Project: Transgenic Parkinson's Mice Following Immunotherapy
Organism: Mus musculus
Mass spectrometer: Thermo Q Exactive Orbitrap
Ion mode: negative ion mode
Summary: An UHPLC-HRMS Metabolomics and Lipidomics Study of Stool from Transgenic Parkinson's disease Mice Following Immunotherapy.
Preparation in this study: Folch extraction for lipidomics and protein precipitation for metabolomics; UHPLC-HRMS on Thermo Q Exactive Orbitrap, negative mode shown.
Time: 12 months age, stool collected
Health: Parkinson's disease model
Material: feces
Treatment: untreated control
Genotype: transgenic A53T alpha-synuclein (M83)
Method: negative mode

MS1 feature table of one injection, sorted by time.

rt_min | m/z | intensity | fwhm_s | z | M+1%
4.26 | 606.849 | 1.3e4 | 2 | - | -
4.27 | 281.249 | 2.6e4 | 9 | - | -
4.28 | 1056.792 | 1.3e4 | 6 | - | -
4.29 | 1156.734 | 1.4e4 | 13 | - | -
4.30 | 1331.748 | 2.3e4 | 28 | - | -
4.30 | 1112.738 | 1.5e4 | 53 | - | -
4.30 | 248.997 | 3.8e4 | 2 | - | -
4.30 | 212.940 | 2.4e4 | 3 | - | -
4.30 | 439.889 | 1.3e4 | 17 | - | -
4.32 | 1466.721 | 4.0e4 | 81 | - | -
4.32 | 697.205 | 3.3e4 | 9 | 1 | 35
4.32 | 906.843 | 3.1e4 | 297 | - | -
4.32 | 1214.766 | 2.1e4 | 9 | - | -
4.32 | 1256.742 | 1.3e4 | 7 | - | -
4.32 | 625.847 | 1.4e4 | 16 | - | -
4.32 | 686.840 | 1.4e4 | 20 | - | -
4.33 | 947.786 | 1.5e4 | 44 | - | -
4.33 | 352.846 | 1.3e4 | 16 | - | -
4.34 | 606.850 | 1.4e4 | 12 | - | -
4.34 | 1366.715 | 3.6e4 | 28 | - | -
4.34 | 531.870 | 3.4e4 | 9 | - | -
4.34 | 248.925 | 2.7e4 | 4 | - | -
4.34 | 212.883 | 2.0e4 | 5 | - | -
4.35 | 1073.772 | 2.8e4 | 72 | - | -
4.35 | 248.989 | 1.6e4 | 3 | - | -
4.35 | 982.776 | 1.4e4 | 7 | - | -
4.35 | 735.795 | 1.4e4 | 8 | - | -
4.35 | 476.943 | 1.3e4 | 31 | - | -
4.35 | 813.810 | 1.3e4 | 12 | - | -
4.36 | 464.879 | 1.4e4 | 13 | - | -
4.37 | 248.918 | 3.5e4 | 12 | - | -
4.37 | 212.878 | 1.9e4 | 12 | - | -
4.37 | 248.993 | 1.4e4 | 3 | - | -
4.37 | 846.801 | 1.4e4 | 84 | - | -
4.39 | 212.903 | 3.4e4 | 18 | - | -
4.40 | 212.897 | 1.7e4 | 16 | - | -
4.40 | 1344.721 | 1.4e4 | 10 | - | -
4.40 | 803.826 | 1.3e4 | 13 | - | -
4.41 | 656.839 | 1.3e4 | 79 | - | -
4.41 | 838.788 | 1.3e4 | 7 | - | -
4.43 | 248.935 | 1.7e4 | 21 | - | -
4.43 | 248.990 | 1.9e4 | 7 | - | -
4.43 | 650.824 | 1.3e4 | 9 | - | -
4.43 | 868.771 | 1.3e4 | 16 | - | -
4.43 | 378.894 | 1.3e4 | 8 | - | -
4.44 | 394.333 | 2.7e4 | 9 | - | -
4.44 | 596.767 | 1.4e4 | 14 | - | -
4.44 | 786.769 | 1.4e4 | 135 | - | -
4.45 | 1112.738 | 1.4e4 | 12 | - | -
4.46 | 602.850 | 1.7e4 | 16 | - | -
4.46 | 528.871 | 1.5e4 | 8 | - | -
4.46 | 249.013 | 1.4e4 | 5 | - | -
4.47 | 248.998 | 3.4e4 | 6 | - | -
4.47 | 248.927 | 3.0e4 | 6 | - | -
4.47 | 385.007 | 2.5e4 | 3 | - | -
4.47 | 212.940 | 1.9e4 | 6 | - | -
4.47 | 384.871 | 1.9e4 | 7 | - | -
4.47 | 212.883 | 1.7e4 | 4 | - | -
4.47 | 226.990 | 2.1e4 | 22 | - | -
4.47 | 384.895 | 1.5e4 | 8 | - | -
4.47 | 520.963 | 1.5e4 | 2 | - | -
4.47 | 549.865 | 1.3e4 | 7 | - | -
4.49 | 494.160 | 2.5e4 | 8 | - | -
4.50 | 349.849 | 1.5e4 | 16 | - | -
4.50 | 381.174 | 1.4e4 | 5 | - | -
4.51 | 248.913 | 1.8e4 | 4 | - | -
4.52 | 597.847 | 6.6e4 | 3 | - | -
4.52 | 620.836 | 3.1e4 | 5 | - | -
4.52 | 300.068 | 2.3e4 | 5 | - | -
4.52 | 383.855 | 1.6e4 | 45 | - | -
4.52 | 838.852 | 1.5e4 | 107 | - | -
4.52 | 298.957 | 1.3e4 | 26 | - | -
4.52 | 838.789 | 1.4e4 | 6 | - | -
4.52 | 448.812 | 1.4e4 | 8 | - | -
4.52 | 416.873 | 1.3e4 | 43 | - | -
4.52 | 560.884 | 1.3e4 | 4 | - | -
4.53 | 226.969 | 1.7e4 | 9 | - | -
4.54 | 212.897 | 1.9e4 | 10 | - | -
4.54 | 782.831 | 1.3e4 | 34 | - | -
4.55 | 520.963 | 1.5e4 | 4 | - | -
4.55 | 719.860 | 1.3e4 | 10 | - | -
4.56 | 1225.727 | 1.5e4 | 26 | - | -
4.57 | 439.889 | 1.3e4 | 7 | - | -
4.58 | 656.776 | 1.3e4 | 7 | - | -
4.58 | 352.846 | 1.3e4 | 8 | - | -
4.58 | 469.873 | 1.3e4 | 7 | - | -
4.59 | 249.004 | 4.3e4 | 2 | - | -
4.59 | 385.020 | 3.3e4 | 2 | - | -
4.59 | 212.945 | 2.5e4 | 7 | - | -
4.59 | 941.765 | 1.4e4 | 13 | - | -
4.60 | 248.919 | 4.5e4 | 9 | - | -
4.60 | 277.821 | 3.3e4 | 9 | - | -
4.60 | 384.857 | 3.1e4 | 5 | - | -
4.60 | 464.879 | 1.5e4 | 9 | - | -
4.61 | 226.969 | 1.4e4 | 3 | - | -
4.61 | 937.797 | 3.9e4 | 117 | - | -
4.61 | 1196.774 | 1.5e4 | 79 | - | -
4.61 | 520.785 | 1.3e4 | 5 | - | -
4.61 | 210.884 | 1.3e4 | 15 | - | -
4.62 | 310.901 | 5.3e4 | 8 | - | -
